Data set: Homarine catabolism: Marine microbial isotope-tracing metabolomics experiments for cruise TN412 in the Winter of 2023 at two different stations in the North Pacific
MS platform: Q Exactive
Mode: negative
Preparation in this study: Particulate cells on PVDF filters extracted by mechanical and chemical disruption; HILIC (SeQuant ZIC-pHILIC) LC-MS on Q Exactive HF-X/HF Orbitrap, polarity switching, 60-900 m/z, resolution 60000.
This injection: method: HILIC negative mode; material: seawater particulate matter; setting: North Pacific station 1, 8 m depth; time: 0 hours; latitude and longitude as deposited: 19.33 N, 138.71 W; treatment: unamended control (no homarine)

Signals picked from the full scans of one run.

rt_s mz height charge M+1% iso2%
543 150.041 3.7e5 - - -
543 133.015 6.2e4 - - -
543 190.022 6.0e4 - - -
543 256.237 5.0e4 - - -
543 184.007 4.6e4 - - -
544 199.082 5.9e4 - - -
544 168.077 5.5e4 - - -
545 111.055 4.6e5 - - -
545 61.017 1.9e5 - - -
545 61.004 7.4e4 - - -
546 165.041 6.2e4 - - -
547 146.046 7.5e4 - - -
547 61.018 7.4e4 - - -
547 129.030 4.9e4 - - -
548 134.960 8.9e4 - - -
549 214.081 1.1e5 - - -
549 256.947 4.6e4 - - -
550 160.070 9.1e4 - - -
550 185.046 7.5e4 - - -
550 97.003 6.7e4 - - -
550 181.073 4.5e4 - - -
551 135.067 4.0e5 - - -
551 200.094 3.2e5 - - -
551 160.062 3.1e5 - - -
551 76.990 3.0e5 - - -
551 179.057 2.8e5 - - -
551 90.970 2.7e5 - - -
551 152.046 2.1e5 - - -
551 140.965 2.1e5 - - -
551 94.040 1.9e5 - - -
551 100.985 1.6e5 - - -
551 146.054 1.6e5 - - -
551 178.062 1.5e5 - - -
551 93.045 1.4e5 - - -
551 193.073 1.4e5 - - -
551 109.051 1.4e5 - - -
551 126.066 1.3e5 - - -
551 112.051 1.3e5 - - -
551 205.073 1.2e5 - - -
551 132.019 1.1e5 - - -
551 132.039 1.0e5 - - -
551 141.066 9.9e4 - - -
551 192.089 9.6e4 - - -
551 154.061 9.5e4 - - -
551 80.024 8.8e4 - - -
551 108.032 8.2e4 - - -
551 218.068 7.9e4 - - -
551 203.057 7.6e4 - - -
551 190.062 7.5e4 - - -
551 126.030 7.2e4 - - -
551 269.116 7.1e4 - - -
551 257.116 7.1e4 - - -
551 217.084 6.8e4 - - -
551 192.077 6.6e4 - - -
551 179.093 6.5e4 - - -
551 148.961 6.1e4 - - -
551 186.067 5.5e4 - - -
551 155.045 5.0e4 - - -
551 93.019 4.9e4 - - -
551 175.098 4.7e4 - - -
553 137.035 2.5e5 - - -
553 138.019 6.9e4 - - -
553 64.018 6.4e4 - - -
553 144.019 5.1e4 - - -
554 172.957 1.3e5 - - -
555 238.949 4.7e4 - - -
556 74.024 2.7e5 - - -
556 151.050 1.2e5 - - -
556 253.093 8.4e4 - - -
556 154.947 5.8e4 - - -
556 147.075 5.3e4 - - -
558 80.024 5.0e4 - - -
558 102.055 1.3e5 - - -
558 116.071 7.2e4 - - -
558 192.972 6.9e4 - - -
559 76.969 3.8e5 - - -
559 214.081 1.3e5 - - -
559 95.975 8.5e4 - - -
559 198.956 5.7e4 - - -
560 190.974 1.3e5 - - -
561 134.981 1.2e5 - - -
561 172.976 9.5e4 - - -
561 151.039 7.4e4 - - -
561 103.998 6.6e4 - - -
563 266.116 5.4e4 - - -
563 231.100 4.8e4 - - -
564 132.983 3.8e5 - - -
564 66.017 6.8e4 - - -
566 61.017 2.8e5 - - -
566 214.109 5.5e4 - - -
566 191.975 5.3e4 - - -
569 63.999 8.9e4 - - -
569 358.874 5.5e4 - - -
569 118.004 4.7e4 - - -
569 80.964 4.7e5 - - -
569 93.033 2.4e5 - - -
569 194.900 8.8e4 - - -
569 307.679 8.2e4 - - -
569 196.897 7.3e4 - - -
569 189.089 6.5e4 - - -
